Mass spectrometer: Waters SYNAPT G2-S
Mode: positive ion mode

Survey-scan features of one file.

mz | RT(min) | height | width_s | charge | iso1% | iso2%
523.237 | 12.17 | 5.5e2 | 6 | - | - | -
275.089 | 12.17 | 4.5e2 | 5 | - | - | -
610.178 | 12.18 | 5.0e2 | 2 | - | - | -
558.258 | 12.18 | 4.7e2 | 2 | - | - | -
400.134 | 12.18 | 4.7e2 | 3 | - | - | -
675.301 | 12.19 | 4.2e2 | 4 | - | - | -
761.198 | 12.19 | 5.6e2 | 3 | - | - | -
533.226 | 12.19 | 4.9e2 | 2 | - | - | -
349.324 | 12.19 | 4.6e2 | 18 | - | - | -
270.140 | 12.19 | 6.1e2 | 8 | - | - | -
285.331 | 12.19 | 5.0e2 | 2 | - | - | -
560.219 | 12.19 | 4.6e2 | 2 | - | - | -
485.215 | 12.19 | 4.4e2 | 3 | - | - | -
486.179 | 12.19 | 4.3e2 | 2 | - | - | -
329.102 | 12.20 | 8.4e2 | 2 | - | - | -
751.209 | 12.20 | 5.8e2 | 3 | - | - | -
604.272 | 12.20 | 5.5e2 | 3 | - | - | -
433.156 | 12.21 | 6.2e2 | 7 | - | - | -
752.224 | 12.21 | 5.7e2 | 11 | - | - | -
416.153 | 12.21 | 4.6e2 | 3 | - | - | -
272.091 | 12.21 | 4.3e2 | 4 | - | - | -
422.190 | 12.21 | 5.9e2 | 3 | - | - | -
486.185 | 12.21 | 5.3e2 | 4 | - | - | -
364.137 | 12.22 | 5.6e2 | 6 | - | - | -
343.292 | 12.22 | 4.2e2 | 1 | - | - | -
400.136 | 12.22 | 5.4e2 | 14 | - | - | -
236.088 | 12.22 | 4.7e2 | 7 | - | - | -
489.183 | 12.22 | 7.4e2 | 1 | - | - | -
835.220 | 12.22 | 4.8e2 | 4 | - | - | -
908.245 | 12.24 | 7.8e2 | 9 | - | - | -
701.318 | 12.24 | 6.2e2 | 2 | 1 | 49 | -
557.220 | 12.24 | 5.8e2 | 6 | - | - | -
351.147 | 12.24 | 4.9e2 | 2 | - | - | -
621.280 | 12.24 | 4.6e2 | 11 | - | - | -
833.217 | 12.24 | 4.4e2 | 2 | - | - | -
906.243 | 12.25 | 8.5e2 | 3 | - | - | -
462.192 | 12.25 | 5.2e2 | 3 | - | - | -
374.139 | 12.25 | 4.4e2 | 11 | - | - | -
556.231 | 12.25 | 5.5e2 | 7 | - | - | -
573.232 | 12.25 | 5.3e2 | 4 | - | - | -
